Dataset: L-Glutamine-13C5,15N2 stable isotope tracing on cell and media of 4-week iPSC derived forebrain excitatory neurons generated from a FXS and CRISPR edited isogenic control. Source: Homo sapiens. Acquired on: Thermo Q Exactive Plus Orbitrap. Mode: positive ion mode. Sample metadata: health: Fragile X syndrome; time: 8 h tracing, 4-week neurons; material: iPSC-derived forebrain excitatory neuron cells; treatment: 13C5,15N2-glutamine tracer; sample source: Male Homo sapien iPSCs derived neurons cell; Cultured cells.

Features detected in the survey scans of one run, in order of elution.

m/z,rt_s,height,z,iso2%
188.092,569,4.7e4,-,-
213.094,569,4.2e4,-,-
182.118,569,4.2e4,-,-
226.180,569,4.0e4,-,-
105.104,571,2.2e5,-,-
245.101,571,7.5e4,-,-
405.199,571,5.5e4,-,-
150.091,571,5.4e4,-,-
218.125,571,5.2e4,-,-
203.053,572,9.6e4,-,-
259.190,572,7.0e4,-,-
233.150,572,5.8e4,-,-
263.146,572,5.7e4,-,-
243.032,574,1.4e5,-,-
146.154,574,9.7e4,-,-
103.087,574,8.3e4,-,-
284.059,574,8.1e4,-,-
265.014,574,8.0e4,-,-
228.171,574,7.9e4,-,-
156.083,574,7.0e4,-,-
133.076,574,6.8e4,-,-
460.105,574,5.2e4,-,-
104.100,575,5.6e5,-,-
89.108,575,3.0e5,-,-
244.066,575,1.3e5,-,-
285.093,575,1.0e5,-,-
168.946,575,9.2e4,-,-
165.102,575,8.7e4,-,-
193.095,575,8.6e4,-,-
215.139,575,8.0e4,-,-
234.918,575,8.0e4,-,-
527.158,575,7.9e4,-,-
140.038,575,7.7e4,-,-
126.111,575,7.2e4,-,-
416.077,575,5.8e4,-,-
212.164,575,4.5e4,-,-
254.175,575,4.4e4,-,-
200.237,575,4.3e4,-,-
311.269,575,4.1e4,-,-
104.103,577,7.3e5,-,-
104.113,577,4.8e5,-,-
349.036,577,2.1e5,-,-
209.059,577,8.6e4,-,-
197.008,577,8.1e4,-,-
226.936,578,9.1e4,-,-
94.046,578,7.2e4,-,-
154.098,578,6.6e4,-,-
150.058,578,5.3e4,-,-
197.092,578,4.1e4,-,-
239.069,579,1.9e5,-,-
425.065,579,1.3e5,-,-
385.073,579,9.3e4,-,-
371.018,579,8.7e4,-,-
447.048,579,8.5e4,-,-
182.085,579,8.3e4,-,-
186.961,579,7.9e4,-,-
279.101,579,5.5e4,-,-
105.104,581,7.9e5,-,-
144.927,581,3.0e5,-,-
140.053,581,1.5e5,-,-
414.982,581,9.2e4,-,-
708.510,581,9.2e4,-,-
165.071,581,7.9e4,-,-
200.165,581,6.8e4,-,-
137.082,581,6.7e4,-,-
187.108,581,6.6e4,-,-
236.164,581,5.7e4,-,-
137.984,582,1.6e5,-,-
106.053,582,7.9e4,-,-
157.989,582,7.3e4,-,-
209.165,582,6.1e4,-,-
295.150,584,2.5e5,-,-
122.007,584,2.3e5,-,-
202.922,584,1.1e5,-,-
393.000,584,1.1e5,-,-
212.212,584,1.0e5,-,-
121.076,584,8.8e4,-,-
263.067,584,7.6e4,-,-
219.989,584,7.0e4,-,-
84.064,584,5.8e4,-,-
313.175,584,5.3e4,-,-
105.113,585,4.0e5,-,-
104.141,585,3.1e5,-,-
180.044,585,1.6e5,-,-
251.185,585,1.6e5,-,-
153.102,585,1.1e5,-,-
186.112,585,7.8e4,-,-
75.064,585,7.4e4,-,-
286.310,585,7.2e4,-,-
185.184,585,6.2e4,-,-
171.117,585,6.0e4,-,-
164.082,585,5.9e4,-,-
160.076,585,3.9e4,-,-
144.982,587,7.5e5,-,-
95.061,587,6.3e5,-,-
453.343,587,7.1e4,-,-
167.107,587,4.2e4,-,-
104.115,588,2.6e5,-,-
104.098,588,1.4e5,-,-
185.128,588,7.1e4,-,-
132.056,588,7.1e4,-,-
228.171,588,6.7e4,-,-
108.081,590,1.1e5,-,-
252.993,590,9.3e4,-,-
167.093,590,6.4e4,-,-
127.050,590,6.3e4,-,-
326.280,590,6.1e4,-,-
163.087,590,5.7e4,-,-
203.956,590,4.9e4,-,-
139.098,591,4.9e5,-,-
283.122,591,2.0e5,-,-
265.131,591,1.3e5,-,-
381.123,591,7.8e4,-,-
143.118,591,6.8e4,-,-
154.098,591,5.8e4,-,-
302.196,591,5.6e4,-,-
94.066,592,2.6e5,-,-
381.135,592,2.3e5,-,-
163.033,592,9.4e4,-,-
126.111,592,8.2e4,-,-
82.049,592,4.9e4,-,-
151.035,592,4.8e4,-,-
168.113,592,4.1e4,-,-
266.109,594,4.5e5,-,-
163.098,594,2.9e5,-,-
441.145,594,2.2e5,-,-
123.068,594,1.5e5,-,-
363.168,594,1.3e5,-,-
113.030,594,7.2e4,-,-
115.050,594,6.8e4,-,-
208.170,594,6.3e4,-,-
145.047,594,5.7e4,-,-
429.279,594,3.9e4,-,-
359.153,595,8.6e5,1,-
217.130,595,3.1e5,-,-
293.182,595,2.2e5,-,-
319.161,595,1.8e5,-,-
84.292,595,1.0e5,-,-
476.199,595,8.0e4,-,-
400.243,595,6.7e4,-,-
440.149,595,5.8e4,-,-
175.119,597,7.3e5,1,-
265.126,597,3.1e5,-,-
173.140,597,2.2e5,-,-
375.127,597,1.0e5,-,-
212.128,597,8.4e4,-,-
252.119,597,7.8e4,-,-
74.475,597,7.3e4,-,-
265.135,597,6.7e4,-,-
228.123,597,6.1e4,-,-
271.113,597,5.6e4,-,-
184.133,597,5.2e4,-,-
471.218,598,9.2e5,1,-
81.045,598,5.9e5,-,-
548.259,598,5.2e5,1,-
493.200,598,2.5e5,1,-
268.111,598,2.4e5,-,-
189.123,598,1.4e5,-,-
152.107,598,8.8e4,-,-
409.186,598,8.4e4,-,-
343.089,598,6.8e4,-,-
515.182,598,6.6e4,-,-
155.107,598,6.6e4,-,-
133.101,598,3.6e4,-,-
84.081,600,5.5e5,-,-
130.098,600,1.4e5,-,-
558.280,600,1.2e5,-,-
126.037,600,7.0e4,-,-
192.102,600,6.3e4,-,-
159.100,600,5.3e4,-,-
173.165,600,4.9e4,-,-
140.082,601,3.7e5,-,-
520.253,601,3.5e5,1,-
353.117,601,1.7e5,-,-
375.111,601,1.2e5,-,-
181.031,601,9.4e4,-,-
265.083,601,8.5e4,-,-
393.109,601,7.9e4,-,-
542.235,601,6.8e4,-,-
235.080,601,6.4e4,-,-
265.155,601,4.6e4,-,-
115.076,601,4.1e4,-,-
353.129,603,5.5e5,1,-
347.121,603,2.7e5,-,-
273.144,603,2.5e5,-,-
353.155,603,7.9e4,-,-
205.118,603,5.7e4,-,-
369.093,603,5.3e4,-,-
106.053,603,5.2e4,-,-
225.123,603,4.8e4,-,-
241.103,603,4.6e4,-,-
369.103,604,1.1e5,-,-
331.136,604,1.0e5,-,-
339.090,604,9.0e4,-,-
317.145,604,6.3e4,-,-
600.283,605,5.8e4,-,-
271.143,605,5.2e4,-,-
128.144,607,5.5e4,-,-
263.085,607,5.2e4,-,-
364.121,607,4.6e4,-,-
